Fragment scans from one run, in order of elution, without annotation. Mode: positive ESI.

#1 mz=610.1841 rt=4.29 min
#ProductMz intensity
149.0448 0.17
184.0735 0.07
221.0843 0.26
239.0949 0.14
281.0513 0.16
285.0098 0.27
299.0619 0.19
355.0699 1.00
400.9846 0.11
415.0366 0.09

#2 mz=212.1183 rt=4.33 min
#ProductMz intensity
119.0260 0.13
148.1429 0.11
149.0594 0.09
152.0562 0.79
176.1836 0.10
177.0519 0.21
180.0615 0.29
185.1459 0.10
194.1475 1.00
195.1040 0.46

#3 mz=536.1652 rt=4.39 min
#ProductMz intensity
149.0450 0.59
167.0556 0.11
221.0845 0.13
223.0636 0.10
281.0516 0.77
299.0622 1.00
341.0186 0.10
344.9766 0.22
359.0292 0.14
415.0373 0.45

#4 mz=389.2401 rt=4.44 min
#ProductMz intensity
185.1237 0.07
199.1003 0.14
243.1430 0.10
245.1079 0.02
288.1526 1.00
289.0111 0.06
314.2446 0.04
344.1575 0.02
357.2593 0.10
371.2789 0.07

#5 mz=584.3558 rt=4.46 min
#ProductMz intensity
184.0045 0.19
412.1767 0.74
434.2053 0.08
466.2461 1.00
516.2883 0.23
534.3184 0.55
548.4304 0.08
552.4165 0.37
566.3434 0.93
567.1885 0.03

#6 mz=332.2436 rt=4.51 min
#ProductMz intensity
85.0568 0.12
145.0758 0.10
255.1195 0.10
256.1463 0.20
273.0960 0.11
274.1700 0.24
288.0527 0.11
301.2216 0.11
315.1328 1.00
316.0343 0.16

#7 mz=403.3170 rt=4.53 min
#ProductMz intensity
202.1660 1.00
207.1228 0.04
290.2719 0.05
329.1620 0.04
340.2864 0.10
357.4030 0.04
358.3355 0.18
371.2492 0.27
385.3188 0.21
386.2489 0.10

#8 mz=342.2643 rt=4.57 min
#ProductMz intensity
110.0965 0.01
116.0707 0.45
130.0862 0.09
159.1129 0.04
197.1279 0.06
199.1440 0.35
201.1597 1.00

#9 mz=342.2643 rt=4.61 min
#ProductMz intensity
201.1307 0.54
261.1201 0.28
269.2015 0.07
279.2146 0.34
281.1923 0.09
284.1291 0.08
297.1386 1.00
298.1839 0.14
324.2197 0.44
325.1724 0.27

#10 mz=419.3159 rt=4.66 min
#ProductMz intensity
127.0392 0.63
148.9687 0.17
265.2510 0.10
275.1057 1.00
293.1098 0.56
338.1510 0.09
374.2102 0.13
383.0632 0.07
387.2518 0.13
401.2816 0.31

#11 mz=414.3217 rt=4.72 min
#ProductMz intensity
155.0600 0.45
201.0887 0.27
219.0656 0.37
251.1658 0.31
301.1288 0.56
319.2716 0.42
333.2276 0.60
351.1388 0.71
369.1657 0.35
396.1914 1.00

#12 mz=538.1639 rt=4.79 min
#ProductMz intensity
149.0448 1.00
151.0415 0.26
281.0514 0.65
282.0516 0.28
283.0487 0.77
299.0621 0.78
300.0632 0.33
301.0590 0.87
346.9745 0.42
417.0357 0.25

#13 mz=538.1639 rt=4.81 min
#ProductMz intensity
281.0681 0.08
281.9816 0.05
283.0167 0.12
397.2574 0.01
417.0601 0.01
474.6703 0.01
504.3025 0.02
505.1262 0.32
521.0807 1.00

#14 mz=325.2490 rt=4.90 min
#ProductMz intensity
171.1353 0.16
255.1642 0.09
272.2308 0.33
273.2182 0.22
280.2449 0.11
289.2372 0.11
290.1694 0.90
291.1842 0.11
307.1823 1.00
308.2130 0.89

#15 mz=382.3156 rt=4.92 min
#ProductMz intensity
103.0455 1.00
175.0770 0.68
219.1628 0.11
301.2718 0.28
319.2318 0.39
323.1192 0.12
337.0938 0.71
350.3023 0.14
364.1898 0.88
365.2353 0.19

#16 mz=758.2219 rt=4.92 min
#ProductMz intensity
149.0448 0.69
184.0728 0.40
221.0842 0.47
225.0426 0.33
281.0512 0.83
299.0616 1.00
341.0175 0.49
355.0690 0.38
359.0284 0.65
415.0367 0.54

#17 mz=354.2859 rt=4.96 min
#ProductMz intensity
103.0045 1.00
174.9962 0.74
291.2649 0.04
295.0070 0.03
302.3264 0.02
309.1959 0.21
313.8697 0.02
322.2928 0.03
336.1802 0.16
337.1677 0.51

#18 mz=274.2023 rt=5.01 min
#ProductMz intensity
116.9679 0.04
128.0714 0.04
173.1288 0.10
196.1118 0.09
201.0174 0.13
201.0463 0.07
203.0325 1.00
214.0874 0.07
231.0637 0.05

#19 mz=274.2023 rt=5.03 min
#ProductMz intensity
197.1828 0.21
203.0507 0.73
211.0776 0.19
214.1206 0.07
227.8898 0.07
229.0960 1.00
231.1478 0.06
239.2479 0.06
256.2132 0.36
257.1459 0.37

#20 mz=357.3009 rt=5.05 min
#ProductMz intensity
115.0903 0.50
132.9991 0.33
155.0963 0.17
226.9867 0.15
245.1222 1.00
269.0113 0.10
299.0710 0.19
312.3188 0.23
315.9708 0.18
339.1422 0.46

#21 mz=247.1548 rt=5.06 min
#ProductMz intensity
135.1155 0.03
157.0271 0.15
159.0071 0.05
171.0174 0.04
185.0219 0.05
187.0382 0.05
201.0171 0.32
203.0325 1.00
204.0358 0.06
229.1574 0.05

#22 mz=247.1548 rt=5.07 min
#ProductMz intensity
113.0600 0.17
134.9918 0.09
149.0955 0.13
175.1146 0.08
189.0421 0.23
201.1619 0.12
202.0225 0.09
203.1027 1.00
229.1038 0.67
230.1277 0.09

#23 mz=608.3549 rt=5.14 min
#ProductMz intensity
183.9607 0.22
436.2124 0.41
458.3193 0.08
490.3005 0.40
540.3760 0.20
558.3925 0.56
572.4442 0.13
576.4243 0.26
590.3672 1.00
591.3912 0.12

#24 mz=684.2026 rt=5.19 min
#ProductMz intensity
149.0450 0.32
221.0845 0.32
225.0430 0.33
239.0952 0.17
285.0101 0.21
299.0622 0.15
341.0182 0.68
355.0704 0.58
359.0291 1.00
429.0898 0.34

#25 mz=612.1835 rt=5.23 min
#ProductMz intensity
149.0450 0.26
184.0734 0.26
221.0844 0.34
239.0948 0.18
285.0098 0.24
287.0067 0.26
299.0618 0.19
355.0701 0.67
356.0713 0.40
357.0677 1.00

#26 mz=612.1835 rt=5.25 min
#ProductMz intensity
221.0486 0.05
283.1178 0.05
355.0647 0.67
356.0353 0.42
357.0608 1.00
373.2273 0.06
549.4176 0.05
579.2195 0.14
594.4000 0.16
595.1781 0.07

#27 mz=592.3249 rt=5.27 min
#ProductMz intensity
104.1072 0.30
184.0734 1.00
240.0999 0.07
323.3116 0.02
380.0321 0.02
481.8533 0.02
556.2941 0.02
574.3094 0.04
580.9438 0.03
592.3239 0.31

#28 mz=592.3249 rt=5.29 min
#ProductMz intensity
184.0565 0.21
240.1464 0.05
258.1162 0.06
452.3646 0.06
529.4900 0.05
542.3750 0.05
547.3703 0.11
556.4358 0.23
574.3450 1.00
575.3280 0.08

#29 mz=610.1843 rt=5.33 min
#ProductMz intensity
149.0449 0.15
184.0733 0.20
221.0842 0.28
239.0949 0.12
281.0515 0.15
285.0098 0.30
299.0619 0.18
355.0699 1.00
400.9846 0.11
415.0366 0.08

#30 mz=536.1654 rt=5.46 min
#ProductMz intensity
149.0449 0.57
167.0554 0.11
221.0844 0.12
223.0636 0.10
281.0514 0.80
299.0620 1.00
341.0183 0.11
344.9763 0.22
359.0287 0.15
415.0370 0.47

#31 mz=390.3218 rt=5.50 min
#ProductMz intensity
155.1420 0.25
227.1470 1.00
295.2445 0.16
309.2082 0.14
327.1605 0.68
344.3524 0.16
345.1516 0.87
354.9802 0.14
372.2232 0.64
373.2080 0.29

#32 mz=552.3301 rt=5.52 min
#ProductMz intensity
184.0265 0.32
412.1926 0.50
434.3464 0.03
452.2716 0.69
453.3594 0.03
489.3396 0.05
516.4622 0.04
517.5133 0.03
534.3849 1.00
535.3491 0.03

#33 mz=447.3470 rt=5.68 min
#ProductMz intensity
141.0290 0.76
288.3264 0.08
289.1224 1.00
307.2109 0.37
343.0436 0.04
384.3460 0.09
402.2559 0.06
429.3264 0.15
430.4814 0.16
431.0915 0.62

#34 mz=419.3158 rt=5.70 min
#ProductMz intensity
127.1468 0.68
149.0641 0.08
275.1509 1.00
293.1299 0.34
356.2627 0.18
361.1675 0.06
374.2365 0.24
392.3711 0.06
401.2951 0.29
402.3517 0.08

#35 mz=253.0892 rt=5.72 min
#ProductMz intensity
123.0401 0.07
169.1281 0.06
179.1517 0.06
193.1403 0.06
195.0079 0.25
197.1800 0.08
207.2228 0.20
211.1607 0.05
217.1490 0.22
235.1669 1.00

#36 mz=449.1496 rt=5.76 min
#ProductMz intensity
147.1170 0.04
260.9925 0.19
337.0238 0.62
393.0866 1.00
449.1490 0.23

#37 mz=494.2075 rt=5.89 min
#ProductMz intensity
364.1494 0.05
373.1598 0.07
395.2772 0.05
413.4167 0.08
431.2457 0.14
433.9626 0.07
449.1427 1.00
475.7227 0.09
476.4233 0.19
477.4025 0.07

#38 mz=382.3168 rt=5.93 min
#ProductMz intensity
103.0049 1.00
175.0002 0.56
203.1552 0.06
301.2166 0.09
319.1993 0.08
322.1033 0.06
336.2042 0.08
337.1475 0.28
364.2317 0.39
365.2662 0.28

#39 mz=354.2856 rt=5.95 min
#ProductMz intensity
103.0634 1.00
175.0890 0.85
267.0395 0.04
291.2137 0.02
295.1478 0.01
296.2560 0.02
309.2584 0.09
312.9783 0.02
336.3289 0.12
337.2953 0.37

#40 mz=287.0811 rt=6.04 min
#ProductMz intensity
177.0334 1.00
224.9406 0.04
227.1131 0.09
229.1890 0.04
230.2353 0.03
231.1175 0.06
242.1081 0.08
255.1408 0.05
269.2490 0.25
270.2854 0.15

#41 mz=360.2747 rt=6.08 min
#ProductMz intensity
85.0267 0.35
144.9732 0.40
163.1162 0.08
181.0600 0.20
199.2039 0.12
283.1447 0.52
297.2263 0.14
301.1836 1.00
315.1361 0.26
342.1270 0.09

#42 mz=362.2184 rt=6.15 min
#ProductMz intensity
99.0630 0.47
148.8899 0.21
233.2023 0.04
247.0795 1.00
265.1738 0.14
302.9963 0.04
318.1691 0.09
322.0200 0.04
345.2047 0.48
346.2020 0.11

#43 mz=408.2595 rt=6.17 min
#ProductMz intensity
99.1332 0.24
115.0123 0.14
123.0646 0.26
278.2256 0.26
295.2422 0.16
345.2347 0.94
362.6968 0.35
363.3181 0.92
390.2789 1.00
391.3589 0.33

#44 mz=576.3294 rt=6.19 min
#ProductMz intensity
184.0172 0.17
436.1990 0.34
476.2206 0.68
495.2459 0.05
513.2574 0.07
531.2487 0.04
533.6849 0.03
540.3438 0.08
558.2766 1.00
559.3781 0.14

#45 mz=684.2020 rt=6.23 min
#ProductMz intensity
149.0451 0.26
221.0844 0.41
225.0428 0.31
239.0949 0.18
285.0102 0.23
299.0623 0.15
341.0181 0.73
355.0700 0.66
359.0288 1.00
429.0894 0.32

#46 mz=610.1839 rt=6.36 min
#ProductMz intensity
149.0449 0.15
221.0844 0.29
239.0951 0.13
281.0511 0.16
285.0099 0.28
299.0618 0.17
355.0700 1.00
400.9851 0.10
415.0371 0.10
418.9949 0.07

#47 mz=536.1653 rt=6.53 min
#ProductMz intensity
149.0450 0.58
167.0555 0.12
221.0843 0.13
223.0639 0.11
281.0516 0.81
299.0622 1.00
341.0184 0.10
344.9769 0.23
359.0291 0.15
415.0372 0.50

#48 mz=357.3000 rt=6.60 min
#ProductMz intensity
114.9711 0.35
132.9386 0.36
227.1189 0.27
245.1135 1.00
294.3002 0.15
297.1479 0.10
312.1257 0.36
313.3241 0.09
339.2006 0.37
340.1633 0.20

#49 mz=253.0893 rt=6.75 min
#ProductMz intensity
123.1257 0.07
177.0398 0.05
193.0625 0.14
194.9918 0.27
197.1306 0.08
207.1831 0.12
211.0403 0.27
217.1672 0.21
235.1684 1.00
236.1813 0.08

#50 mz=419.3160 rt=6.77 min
#ProductMz intensity
127.0137 0.61
148.9752 0.13
275.1334 1.00
293.0827 0.48
356.2880 0.13
373.4420 0.07
374.2389 0.15
375.4056 0.10
401.2479 0.32
402.2163 0.10

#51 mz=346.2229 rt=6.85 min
#ProductMz intensity
113.0048 0.83
216.2289 0.03
225.0407 0.02
265.2360 0.02
283.1375 0.20
286.1644 0.04
300.3147 0.05
301.1456 1.00
328.2099 0.08
329.2045 0.12

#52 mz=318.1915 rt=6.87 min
#ProductMz intensity
113.0437 0.20
255.2629 0.06
258.1213 0.04
260.1162 0.03
262.1442 0.06
273.2747 0.13
277.1941 0.02
283.1713 0.03
300.3394 0.22
301.1516 1.00

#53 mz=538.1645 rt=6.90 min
#ProductMz intensity
149.0450 1.00
151.0417 0.29
281.0513 0.68
282.0515 0.31
283.0489 0.69
299.0620 0.72
300.0631 0.31
301.0590 0.93
346.9749 0.42
417.0349 0.28

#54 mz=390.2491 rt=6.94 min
#ProductMz intensity
169.1560 0.06
260.2404 0.07
295.1892 0.03
327.2285 0.17
331.3802 0.04
345.1435 0.28
348.3604 0.04
353.9665 0.03
372.2361 1.00
373.2313 0.21

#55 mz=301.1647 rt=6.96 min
#ProductMz intensity
117.0701 0.07
199.1101 0.06
217.1225 0.05
231.1357 0.05
240.2323 1.00
241.1939 0.07
255.2119 0.05
283.0786 0.12
283.1703 0.05
283.2053 0.18

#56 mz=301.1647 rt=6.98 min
#ProductMz intensity
240.2136 0.83
241.2133 0.11
255.1844 0.16
256.1380 0.26
257.0217 0.14
259.1710 0.11
260.0163 0.14
265.2426 0.22
283.1970 1.00
284.1758 0.14

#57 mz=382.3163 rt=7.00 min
#ProductMz intensity
103.0302 1.00
175.1071 0.56
301.1804 0.09
319.2749 0.21
336.2490 0.06
337.2344 0.37
337.8459 0.04
347.3522 0.05
364.2711 0.36
365.2361 0.15

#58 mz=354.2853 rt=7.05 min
#ProductMz intensity
103.0287 1.00
175.0280 0.71
255.0969 0.01
266.9886 0.02
291.1942 0.02
299.2459 0.01
309.1307 0.09
313.1147 0.01
336.1705 0.10
337.1727 0.41

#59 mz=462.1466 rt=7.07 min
#ProductMz intensity
136.9791 0.02
139.1815 0.02
381.2933 0.02
399.1164 0.09
402.2674 0.02
417.2205 0.15
443.4023 0.04
444.2856 0.13
445.1403 1.00
446.0655 0.03

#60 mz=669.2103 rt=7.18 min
#ProductMz intensity
484.3533 0.67
485.1115 0.29
606.5439 0.52
609.2321 0.33
611.3345 0.24
623.3799 0.24
624.3556 0.30
650.6790 0.29
651.5438 1.00
652.6823 0.39

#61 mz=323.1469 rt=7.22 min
#ProductMz intensity
123.1656 0.12
235.1420 0.12
263.1018 0.09
265.0504 0.20
277.1921 0.14
278.2781 0.23
287.0423 0.11
291.0637 0.08
305.1567 1.00
306.1758 0.20

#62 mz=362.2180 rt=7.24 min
#ProductMz intensity
99.0363 0.26
149.0196 0.17
247.1351 1.00
265.1737 0.16
289.1714 0.07
303.0892 0.05
305.1363 0.06
318.1532 0.05
345.1952 0.29
346.2211 0.07

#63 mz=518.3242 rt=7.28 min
#ProductMz intensity
169.0321 0.02
183.9996 0.78
184.8801 0.02
437.3435 0.04
455.2682 0.07
458.3120 0.05
459.5105 0.02
473.2341 0.08
500.2988 1.00
501.4000 0.12

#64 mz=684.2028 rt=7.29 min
#ProductMz intensity
149.0450 0.29
221.0841 0.41
225.0429 0.32
239.0953 0.17
285.0100 0.20
299.0621 0.14
341.0183 0.72
355.0700 0.58
359.0289 1.00
429.0889 0.36

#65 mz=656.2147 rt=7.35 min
#ProductMz intensity
297.2986 0.40
341.3373 0.29
371.3007 0.28
411.1664 0.22
471.4525 0.41
593.4385 0.34
598.0934 0.31
611.3884 0.28
638.2674 1.00
639.1998 0.41

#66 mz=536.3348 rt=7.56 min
#ProductMz intensity
149.0450 0.45
167.0555 0.10
184.0733 0.10
221.0842 0.12
281.0515 0.81
299.0621 1.00
341.0182 0.11
344.9764 0.13
359.0289 0.15
415.0371 0.62

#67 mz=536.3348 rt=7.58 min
#ProductMz intensity
281.0006 0.25
281.8659 0.01
297.0210 0.01
299.0630 0.01
415.0590 0.01
491.3695 0.01
503.0807 0.34
518.3736 0.51
519.1183 1.00
519.8369 0.04

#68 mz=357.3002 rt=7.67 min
#ProductMz intensity
113.0224 0.17
114.9827 0.55
133.0945 0.27
227.1477 0.22
245.0826 1.00
283.2307 0.11
311.3036 0.14
312.2998 0.19
339.2483 0.29
340.1798 0.13

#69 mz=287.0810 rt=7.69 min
#ProductMz intensity
177.0111 1.00
225.1276 0.04
227.1612 0.08
231.0817 0.19
241.9278 0.14
245.1524 0.10
246.1244 0.05
251.2083 0.07
269.1875 0.48
270.2321 0.18

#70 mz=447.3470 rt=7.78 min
#ProductMz intensity
99.0306 0.13
141.0634 0.69
289.0405 1.00
307.2096 0.39
384.2470 0.10
391.1759 0.66
392.1714 0.07
402.0950 0.09
429.2802 0.20
431.0882 0.76

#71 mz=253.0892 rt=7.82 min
#ProductMz intensity
97.0619 0.05
166.0694 0.05
193.0463 0.11
195.0460 0.22
207.1313 0.07
209.0631 0.05
210.8904 0.46
217.1053 0.16
221.1418 0.06
235.1043 1.00

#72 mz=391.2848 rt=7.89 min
#ProductMz intensity
71.0786 0.15
113.0326 0.37
148.9713 1.00
166.9841 0.19
261.0322 0.26
278.2461 0.04
279.1287 0.88
328.2090 0.02
373.2142 0.07
374.3932 0.03

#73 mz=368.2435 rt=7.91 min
#ProductMz intensity
110.9341 0.11
164.1049 0.11
183.1858 0.42
191.8444 0.11
291.8844 0.13
327.0729 0.11
335.9624 0.11
337.9861 0.13
349.3215 1.00
350.3251 0.71

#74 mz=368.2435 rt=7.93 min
#ProductMz intensity
123.0948 0.12
294.2518 0.15
305.1470 0.31
310.1848 0.09
323.2826 0.78
327.0334 0.31
332.3506 0.09
341.0907 0.11
350.3130 1.00
351.3619 0.56

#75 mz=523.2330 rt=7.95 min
#ProductMz intensity
393.2882 0.12
399.2379 0.16
460.4681 0.40
463.0930 0.12
465.3237 0.39
478.5306 0.23
481.2973 0.14
504.4034 0.47
505.2641 1.00
506.4583 0.37

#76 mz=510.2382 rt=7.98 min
#ProductMz intensity
184.0732 0.07
321.0295 0.02
331.1307 0.54
369.1829 0.10
377.0915 0.34
387.1935 0.72
409.1178 0.30
433.1539 1.00
447.1707 0.02
465.1801 0.70

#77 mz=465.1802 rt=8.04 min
#ProductMz intensity
331.1290 0.04
387.1537 0.61
409.1136 0.39
409.9983 0.02
420.3271 0.03
433.1638 1.00
434.1546 0.04
446.3764 0.05
447.3061 0.07
448.1086 0.11

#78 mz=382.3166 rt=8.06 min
#ProductMz intensity
103.0690 1.00
175.1077 0.53
283.2784 0.04
301.2330 0.03
319.2965 0.10
322.1618 0.04
336.3362 0.04
337.2447 0.32
364.3423 0.20
365.2783 0.05

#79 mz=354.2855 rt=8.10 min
#ProductMz intensity
103.0447 1.00
175.0376 0.75
255.1824 0.04
267.0735 0.02
291.2248 0.03
299.3409 0.02
308.6956 0.02
309.3262 0.07
336.2809 0.17
337.2290 0.42

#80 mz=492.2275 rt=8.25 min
#ProductMz intensity
351.2985 0.09
391.2134 0.02
411.0532 0.04
429.2311 0.07
431.2795 0.15
447.2218 1.00
448.3626 0.02
449.3721 0.03
474.1313 0.17
475.3622 0.02

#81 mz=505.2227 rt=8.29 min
#ProductMz intensity
283.0533 0.29
351.2771 0.36
416.7664 0.35
424.2019 0.38
442.3188 0.28
449.2123 0.35
460.3801 0.70
487.2257 1.00
488.1101 0.50
489.2759 0.29

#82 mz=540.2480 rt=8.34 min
#ProductMz intensity
179.0469 0.03
181.0260 0.05
195.0417 0.04
209.0571 0.02
283.1095 0.05
313.1200 0.15
369.1830 0.36
383.0659 0.02
439.1282 0.61
495.1905 1.00

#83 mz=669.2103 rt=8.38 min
#ProductMz intensity
484.4895 1.00
496.2263 0.12
497.5020 0.14
567.2486 0.11
571.6578 0.15
588.3807 0.16
611.4935 0.20
613.4107 0.16
623.4501 0.10
651.3954 0.19

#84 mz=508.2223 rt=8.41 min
#ProductMz intensity
122.1428 0.12
421.3574 0.17
445.4539 0.13
448.2253 0.09
450.2416 0.05
463.1924 1.00
489.5086 0.07
490.3792 0.20
491.4155 0.05
508.2292 0.08

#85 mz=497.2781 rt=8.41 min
#ProductMz intensity
197.0574 0.30
245.0938 0.48
301.1571 0.33
369.1833 0.16
370.1828 0.17
371.1880 0.48
401.2112 0.36
419.2159 0.21
440.1314 0.23
441.1342 1.00

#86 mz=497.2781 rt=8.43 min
#ProductMz intensity
111.0630 0.36
401.2502 0.18
419.1870 0.23
434.3605 0.12
439.1863 0.11
440.1667 0.21
441.1532 1.00
465.1840 0.33
479.1819 0.47
480.2365 0.10

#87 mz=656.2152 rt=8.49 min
#ProductMz intensity
341.3607 0.74
371.3731 0.31
439.3890 0.44
471.4563 0.78
500.2803 0.34
593.5095 0.74
596.4720 0.30
611.2150 1.00
637.5941 0.63
638.4455 0.96

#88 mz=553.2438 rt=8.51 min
#ProductMz intensity
183.1993 0.04
412.2624 0.08
435.1908 0.04
465.2715 0.08
466.2758 0.05
493.7064 0.05
495.1307 1.00
508.1891 0.06
517.3432 0.09
535.3393 0.31

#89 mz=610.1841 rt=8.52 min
#ProductMz intensity
115.1231 0.08
149.0450 0.11
221.0843 0.21
239.0949 0.11
281.0513 0.12
285.0097 0.14
299.0621 0.14
355.0700 1.00
400.9844 0.09
415.0369 0.09

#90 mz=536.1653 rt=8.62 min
#ProductMz intensity
149.0450 0.59
167.0554 0.13
184.0733 0.20
221.0844 0.14
281.0514 0.79
299.0621 1.00
341.0181 0.10
344.9764 0.22
359.0290 0.16
415.0370 0.47

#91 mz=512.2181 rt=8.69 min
#ProductMz intensity
413.4040 0.01
431.3092 0.01
449.3959 0.08
452.4066 0.01
454.4848 0.02
466.2850 0.12
467.2109 1.00
468.1402 0.03
494.3254 0.10
495.3720 0.09

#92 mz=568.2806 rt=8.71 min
#ProductMz intensity
184.0903 0.06
427.4065 0.06
463.4033 0.05
495.2508 1.00
505.2319 0.12
523.2613 0.22
536.4055 0.07
550.4261 0.55
551.0456 0.05
557.9288 0.10

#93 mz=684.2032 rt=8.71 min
#ProductMz intensity
149.0448 0.34
221.0842 0.46
225.0427 0.29
239.0950 0.17
285.0099 0.18
299.0620 0.20
341.0179 0.65
355.0699 0.61
359.0285 1.00
429.0889 0.36

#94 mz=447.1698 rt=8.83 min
#ProductMz intensity
85.0849 0.06
99.0718 0.06
141.1036 0.22
149.0868 0.03
289.0899 0.28
307.1366 0.09
384.2527 0.03
391.1436 1.00
429.2656 0.06
431.1042 0.33

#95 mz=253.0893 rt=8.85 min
#ProductMz intensity
141.1166 0.07
169.1527 0.10
183.1623 0.06
193.1579 0.22
195.0931 0.30
207.1209 0.17
211.1243 0.32
217.1907 0.34
225.2498 0.06
235.2156 1.00

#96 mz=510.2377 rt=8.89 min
#ProductMz intensity
313.1203 0.02
321.0298 0.02
331.1312 0.46
369.1835 0.08
377.0923 0.20
387.1941 0.72
409.1186 0.18
433.1546 1.00
447.1701 0.02
465.1808 0.73

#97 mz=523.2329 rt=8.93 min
#ProductMz intensity
447.1303 0.11
460.3180 0.08
463.3635 0.08
465.2334 1.00
477.5733 0.08
478.3091 0.13
487.2225 0.12
504.2734 0.25
505.2908 0.30
506.2520 0.19

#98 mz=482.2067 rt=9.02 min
#ProductMz intensity
351.3288 0.10
405.2371 0.08
419.3597 0.38
422.3981 0.09
424.3632 0.08
437.2748 0.57
446.3531 0.08
464.2740 1.00
465.3318 0.62
473.7124 0.13

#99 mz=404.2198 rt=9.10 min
#ProductMz intensity
113.1343 0.11
169.0358 0.21
299.2690 0.11
301.2268 0.15
323.1984 0.09
341.1439 0.97
359.0899 1.00
360.0951 0.12
386.2118 0.38
387.2564 0.59

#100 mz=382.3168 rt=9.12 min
#ProductMz intensity
103.0527 1.00
175.0731 0.50
319.2770 0.06
322.0960 0.05
335.9496 0.05
337.2742 0.24
338.2600 0.03
346.1662 0.03
364.2528 0.20
365.2391 0.07

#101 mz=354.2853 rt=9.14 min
#ProductMz intensity
103.0527 1.00
175.0350 0.68
255.1439 0.01
267.0338 0.03
291.2296 0.01
309.2195 0.05
336.2121 0.08
337.2018 0.35

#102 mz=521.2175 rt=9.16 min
#ProductMz intensity
458.2675 0.30
460.7568 0.41
461.3878 0.26
463.2560 0.30
476.3125 0.26
502.4788 0.65
503.4195 1.00
504.2020 0.48
505.2289 0.31
512.8136 0.31

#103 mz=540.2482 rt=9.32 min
#ProductMz intensity
179.0468 0.02
181.0261 0.03
195.0414 0.02
209.0575 0.02
283.1099 0.03
313.1204 0.11
369.1832 0.32
439.1285 0.51
479.2184 0.02
495.1910 1.00

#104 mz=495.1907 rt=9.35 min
#ProductMz intensity
127.0157 0.10
179.0466 0.09
181.0259 0.32
195.0413 0.14
255.1698 0.13
283.1094 0.20
313.1200 0.57
369.1829 0.91
439.1281 1.00
495.1901 0.79

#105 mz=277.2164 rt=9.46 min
#ProductMz intensity
135.1336 0.18
149.0884 0.27
165.0759 0.16
179.1613 0.44
203.0273 0.39
207.2146 0.15
221.1349 0.23
231.1317 0.24
241.2420 0.38
259.1641 1.00

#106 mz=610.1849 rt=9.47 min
#ProductMz intensity
149.0448 0.17
221.0842 0.28
239.0950 0.12
281.0511 0.16
285.0098 0.29
299.0617 0.18
355.0699 1.00
400.9846 0.12
415.0362 0.10
418.9947 0.06

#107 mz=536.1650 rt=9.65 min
#ProductMz intensity
149.0449 0.64
167.0554 0.13
184.0732 0.12
221.0842 0.13
223.0634 0.11
281.0512 0.82
299.0618 1.00
344.9763 0.24
359.0286 0.16
415.0367 0.47

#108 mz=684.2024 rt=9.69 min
#ProductMz intensity
149.0448 0.32
221.0843 0.42
225.0428 0.33
239.0954 0.17
285.0099 0.22
299.0623 0.17
341.0181 0.65
355.0701 0.50
359.0288 1.00
429.0889 0.27

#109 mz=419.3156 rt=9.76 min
#ProductMz intensity
127.0600 0.49
149.0634 0.11
265.3036 0.13
275.0885 1.00
293.2480 0.33
356.0698 0.07
360.8023 0.11
374.2372 0.13
401.2790 0.68
402.3899 0.08

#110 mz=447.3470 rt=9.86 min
#ProductMz intensity
99.1176 0.05
141.0240 0.26
289.1916 0.31
307.2281 0.12
353.1792 0.74
354.2384 0.14
391.1507 1.00
392.1767 0.18
429.3225 0.09
431.0990 0.24

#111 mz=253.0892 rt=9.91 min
#ProductMz intensity
137.1580 0.04
175.1490 0.06
193.0504 0.12
195.0809 0.37
197.0913 0.10
207.1581 0.16
211.0731 0.38
217.1575 0.23
235.1437 1.00
236.0638 0.03

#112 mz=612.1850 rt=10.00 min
#ProductMz intensity
149.0450 0.23
221.0844 0.35
223.0808 0.12
281.0523 0.15
285.0096 0.30
287.0071 0.17
299.0617 0.16
355.0697 0.57
356.0698 0.32
357.0680 1.00

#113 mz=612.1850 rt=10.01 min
#ProductMz intensity
221.0605 0.08
280.9285 0.07
355.0105 0.60
356.0587 0.42
356.9939 1.00
549.1832 0.09
567.6021 0.08
579.1413 0.10
594.4962 0.12
595.3054 0.30

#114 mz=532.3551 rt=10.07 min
#ProductMz intensity
319.1102 0.04
375.1725 1.00
431.2350 0.79
487.2975 0.28
532.3558 0.05

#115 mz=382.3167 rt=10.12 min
#ProductMz intensity
103.0537 1.00
175.0026 0.50
319.1608 0.07
322.1883 0.03
322.9874 0.03
324.1197 0.04
337.3345 0.27
350.2605 0.04
364.2001 0.25
365.2302 0.28

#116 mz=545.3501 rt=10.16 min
#ProductMz intensity
184.0768 0.24
314.8634 0.18
404.4080 0.37
464.1919 0.32
482.3258 0.48
484.8368 0.38
489.1059 0.21
500.0903 0.78
527.3757 1.00
528.3774 0.36

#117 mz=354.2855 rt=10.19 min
#ProductMz intensity
103.0654 1.00
175.0459 0.74
255.1732 0.03
267.1704 0.02
291.2516 0.02
299.1996 0.02
309.2253 0.08
336.4105 0.13
337.3170 0.35
338.4162 0.01

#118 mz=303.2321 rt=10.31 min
#ProductMz intensity
201.0881 0.16
203.1731 0.04
215.1394 0.06
233.2342 0.06
243.1893 0.06
257.1339 0.10
261.8946 0.05
267.1975 0.38
285.1860 1.00
286.2303 0.09

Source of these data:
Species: Mus musculus
Acquired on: LTQ Orbitrap Velos Pro
Run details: material: lung; method: lipidomics LC-MS/MS positive mode, LTQ Orbitrap Velos Pro; time: 1 days
Dataset: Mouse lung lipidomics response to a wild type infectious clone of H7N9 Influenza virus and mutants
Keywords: omics, lipidomics, H7N9
Repository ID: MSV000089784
